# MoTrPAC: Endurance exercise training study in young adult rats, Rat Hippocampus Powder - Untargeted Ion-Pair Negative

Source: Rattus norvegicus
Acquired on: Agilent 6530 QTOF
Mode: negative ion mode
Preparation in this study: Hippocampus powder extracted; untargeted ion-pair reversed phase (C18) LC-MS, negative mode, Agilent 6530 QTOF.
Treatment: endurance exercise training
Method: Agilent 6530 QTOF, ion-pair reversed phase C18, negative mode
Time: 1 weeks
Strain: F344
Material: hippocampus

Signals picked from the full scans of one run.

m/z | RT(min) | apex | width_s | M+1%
823.613 | 16.28 | 1.7e3 | 51 | -
777.500 | 16.28 | 1.5e3 | 8 | -
1144.135 | 16.28 | 1.1e3 | 11 | -
634.269 | 16.30 | 4.1e3 | 10 | 29
804.226 | 16.30 | 3.8e3 | 6 | 30
825.559 | 16.30 | 3.8e3 | 5 | 64
546.317 | 16.30 | 2.9e3 | 6 | 28
889.200 | 16.30 | 2.4e3 | 8 | 44
974.179 | 16.30 | 2.2e3 | 9 | 44
1059.158 | 16.30 | 1.9e3 | 6 | -
828.528 | 16.30 | 1.8e3 | 6 | -
316.921 | 16.30 | 1.6e3 | 38 | -
418.299 | 16.30 | 1.4e3 | 7 | -
719.247 | 16.32 | 3.8e3 | 9 | 37
435.288 | 16.32 | 1.6e3 | 10 | -
953.042 | 16.32 | 1.4e3 | 32 | -
1122.996 | 16.32 | 1.2e3 | 38 | -
781.532 | 16.33 | 2.7e3 | 7 | 57
1033.989 | 16.33 | 1.5e3 | 17 | -
868.067 | 16.33 | 1.4e3 | 15 | -
737.505 | 16.35 | 1.8e3 | 7 | -
569.359 | 16.35 | 1.4e3 | 10 | -
933.541 | 16.35 | 1.1e3 | 44 | -
1166.696 | 16.38 | 4.7e3 | 26 | -
444.316 | 16.38 | 4.5e3 | 6 | 21
405.269 | 16.38 | 1.8e3 | 8 | -
490.332 | 16.38 | 1.7e3 | 8 | -
629.449 | 16.38 | 1.4e3 | 8 | -
566.381 | 16.40 | 1.4e3 | 11 | -
443.247 | 16.40 | 1.0e3 | 8 | -
889.519 | 16.42 | 1.4e3 | 18 | -
496.320 | 16.42 | 1.1e3 | 15 | -
491.332 | 16.42 | 1.1e3 | 11 | -
130.944 | 16.42 | 1.1e3 | 24 | -
390.311 | 16.43 | 1.3e3 | 5 | -
1049.012 | 16.43 | 1.2e3 | 8 | 105
1060.000 | 16.43 | 1.1e3 | 9 | 78
571.854 | 16.45 | 3.6e3 | 41 | -
209.949 | 16.45 | 1.3e3 | 23 | -
307.264 | 16.46 | 1.5e3 | 11 | -
467.285 | 16.46 | 1.3e3 | 9 | -
340.208 | 16.46 | 1.0e3 | 14 | -
401.898 | 16.48 | 2.7e3 | 34 | -
913.582 | 16.48 | 1.3e3 | 6 | -
868.063 | 16.48 | 1.2e3 | 30 | -
433.331 | 16.48 | 1.1e3 | 8 | -
351.252 | 16.50 | 1.1e3 | 5 | -
354.223 | 16.50 | 1.0e3 | 9 | -
861.503 | 16.51 | 3.3e3 | 6 | 61
269.249 | 16.51 | 2.1e3 | 10 | -
494.328 | 16.51 | 1.7e3 | 17 | -
580.342 | 16.51 | 1.5e3 | 6 | 45
1038.020 | 16.51 | 1.4e3 | 35 | -
826.489 | 16.51 | 1.2e3 | 33 | -
231.943 | 16.53 | 1.6e3 | 26 | -
1157.989 | 16.53 | 1.5e3 | 8 | 131
1083.024 | 16.55 | 3.9e3 | 10 | 111
1115.500 | 16.55 | 2.8e3 | 9 | 118
1094.015 | 16.55 | 2.2e3 | 8 | 86
1047.515 | 16.55 | 1.3e3 | 12 | 36
870.561 | 16.55 | 1.0e3 | 17 | -
1073.010 | 16.56 | 4.9e3 | 10 | 121
762.538 | 16.56 | 1.7e3 | 11 | -
312.172 | 16.56 | 1.4e3 | 22 | -
962.542 | 16.56 | 1.2e3 | 27 | -
937.580 | 16.56 | 1.0e3 | 6 | -
748.485 | 16.58 | 1.3e3 | 12 | -
527.310 | 16.60 | 1.1e3 | 7 | -
459.332 | 16.63 | 1.1e3 | 21 | -
571.373 | 16.63 | 1.1e3 | 10 | 38
492.320 | 16.65 | 1.5e3 | 12 | -
933.542 | 16.65 | 1.2e3 | 26 | -
830.518 | 16.65 | 1.1e3 | 23 | -
572.312 | 16.66 | 1.4e3 | 10 | 39
805.567 | 16.66 | 1.2e3 | 14 | -
961.533 | 16.68 | 1.3e3 | 40 | -
835.512 | 16.68 | 9.9e2 | 20 | 83
878.559 | 16.70 | 1.2e3 | 21 | -
891.535 | 16.70 | 1.0e3 | 32 | -
847.522 | 16.73 | 1.2e3 | 17 | -
417.323 | 16.75 | 2.8e3 | 9 | -
960.596 | 16.75 | 1.1e3 | 10 | -
402.297 | 16.75 | 1.1e3 | 50 | -
651.404 | 16.76 | 1.1e3 | 11 | -
458.332 | 16.80 | 2.6e3 | 7 | -
415.324 | 16.80 | 2.1e3 | 10 | -
884.609 | 16.85 | 2.0e3 | 12 | -
845.557 | 16.85 | 1.1e3 | 16 | -
494.329 | 16.86 | 1.3e3 | 28 | -
585.351 | 16.86 | 1.1e3 | 24 | -
1090.673 | 16.86 | 1.1e3 | 8 | -
822.597 | 16.88 | 4.2e3 | 17 | -
544.281 | 16.88 | 2.3e3 | 30 | -
484.276 | 16.88 | 1.1e3 | 10 | -
1094.516 | 16.90 | 1.4e3 | 6 | -
1083.023 | 16.90 | 1.4e3 | 9 | 143
729.594 | 16.91 | 2.8e3 | 9 | -
1046.648 | 16.93 | 1.0e3 | 7 | -
1054.229 | 16.95 | 1.6e3 | 4 | -
610.409 | 16.95 | 1.6e3 | 9 | -
820.604 | 16.95 | 1.4e3 | 5 | -
484.400 | 16.95 | 1.1e3 | 8 | -
878.556 | 16.95 | 1.1e3 | 8 | -
544.422 | 16.96 | 1.8e3 | 7 | -
613.383 | 16.96 | 1.4e3 | 12 | -
929.112 | 16.96 | 1.4e3 | 8 | -
903.465 | 16.96 | 1.3e3 | 8 | 116
878.657 | 16.96 | 1.0e3 | 9 | 74
1018.009 | 16.98 | 3.4e3 | 9 | 100
961.589 | 16.98 | 1.1e3 | 10 | -
774.585 | 17.00 | 1.8e3 | 46 | -
959.637 | 17.00 | 1.6e3 | 9 | 50
889.517 | 17.00 | 1.2e3 | 20 | -
835.539 | 17.00 | 1.1e3 | 6 | -
614.251 | 17.01 | 2.3e3 | 9 | -
706.552 | 17.01 | 1.2e3 | 8 | -
736.518 | 17.01 | 1.2e3 | 5 | -
914.577 | 17.01 | 1.1e3 | 13 | -
529.274 | 17.03 | 4.2e3 | 10 | -
649.527 | 17.03 | 3.9e3 | 7 | 50
1029.874 | 17.03 | 3.5e3 | 12 | 75
431.225 | 17.03 | 2.7e3 | 7 | 21
535.223 | 17.03 | 2.6e3 | 9 | 42
895.771 | 17.03 | 2.6e3 | 6 | 57
617.225 | 17.03 | 2.2e3 | 9 | -
639.400 | 17.03 | 1.8e3 | 11 | 49
620.200 | 17.03 | 1.5e3 | 7 | -
538.195 | 17.03 | 1.2e3 | 7 | -
759.476 | 17.03 | 1.2e3 | 7 | 54
696.253 | 17.03 | 1.1e3 | 9 | -
613.560 | 17.05 | 3.9e3 | 9 | 46
756.500 | 17.05 | 2.3e3 | 7 | 59
652.502 | 17.05 | 2.3e3 | 7 | 56
753.524 | 17.05 | 2.3e3 | 6 | 53
734.511 | 17.05 | 1.4e3 | 8 | -
768.523 | 17.05 | 1.3e3 | 41 | -
977.774 | 17.05 | 1.1e3 | 6 | -
611.278 | 17.05 | 1.1e3 | 11 | -
1011.858 | 17.06 | 3.6e3 | 11 | 74
425.276 | 17.06 | 3.4e3 | 11 | 43
428.252 | 17.06 | 2.8e3 | 11 | 45
465.176 | 17.06 | 2.5e3 | 9 | 23
507.280 | 17.06 | 1.7e3 | 10 | -
359.295 | 17.06 | 1.6e3 | 7 | -
816.569 | 17.06 | 1.3e3 | 9 | -
636.425 | 17.06 | 1.3e3 | 9 | -
874.779 | 17.06 | 1.2e3 | 5 | -
915.598 | 17.06 | 1.2e3 | 17 | -
510.254 | 17.08 | 2.4e3 | 10 | 40
704.582 | 17.08 | 2.4e3 | 9 | -
937.477 | 17.08 | 2.3e3 | 13 | -
871.588 | 17.10 | 2.2e3 | 16 | -
786.597 | 17.10 | 9.9e2 | 12 | -
947.971 | 17.11 | 2.2e3 | 7 | 96
775.589 | 17.11 | 1.5e3 | 36 | -
847.526 | 17.11 | 1.4e3 | 13 | -
957.971 | 17.13 | 1.7e3 | 14 | 74
957.475 | 17.13 | 1.7e3 | 13 | 101
958.964 | 17.13 | 1.7e3 | 15 | 107
820.607 | 17.13 | 1.5e3 | 8 | -
937.979 | 17.15 | 2.1e3 | 11 | 83
615.536 | 17.15 | 1.9e3 | 6 | -
391.284 | 17.15 | 1.6e3 | 8 | -
862.631 | 17.15 | 1.3e3 | 15 | -
863.623 | 17.15 | 1.2e3 | 5 | -
845.564 | 17.15 | 1.2e3 | 5 | -
827.573 | 17.15 | 1.0e3 | 12 | 66
572.313 | 17.16 | 1.6e3 | 12 | -
564.345 | 17.18 | 4.2e3 | 8 | 44
1137.512 | 17.18 | 2.4e3 | 9 | 114
842.583 | 17.18 | 1.5e3 | 19 | -
394.258 | 17.18 | 1.3e3 | 9 | -
1105.038 | 17.20 | 3.0e3 | 9 | 121
977.910 | 17.20 | 1.2e3 | 11 | 81
901.596 | 17.20 | 1.2e3 | 7 | -
1158.998 | 17.21 | 3.9e3 | 9 | 91
1179.999 | 17.21 | 1.3e3 | 9 | 118
1115.019 | 17.21 | 1.3e3 | 11 | 106
850.538 | 17.21 | 1.0e3 | 12 | -
447.334 | 17.23 | 2.7e3 | 6 | -
1139.014 | 17.23 | 1.2e3 | 10 | -
960.605 | 17.23 | 1.1e3 | 10 | -
531.308 | 17.23 | 9.8e2 | 6 | -
1138.514 | 17.25 | 1.9e3 | 10 | -
817.573 | 17.25 | 1.3e3 | 43 | -
409.311 | 17.26 | 2.8e3 | 9 | 30
862.617 | 17.26 | 1.5e3 | 8 | -
901.588 | 17.28 | 1.4e3 | 30 | -
963.495 | 17.28 | 1.2e3 | 8 | -
835.540 | 17.30 | 1.7e3 | 16 | -
745.614 | 17.30 | 1.4e3 | 12 | -
1076.530 | 17.31 | 2.7e3 | 15 | -
858.557 | 17.31 | 1.3e3 | 27 | -
920.551 | 17.31 | 1.0e3 | 10 | -
774.592 | 17.33 | 1.5e3 | 11 | -
1097.538 | 17.33 | 1.3e3 | 16 | -
738.509 | 17.33 | 1.1e3 | 24 | -
945.578 | 17.33 | 1.1e3 | 26 | -
847.534 | 17.35 | 1.6e3 | 8 | -
390.001 | 17.35 | 1.5e3 | 6 | -
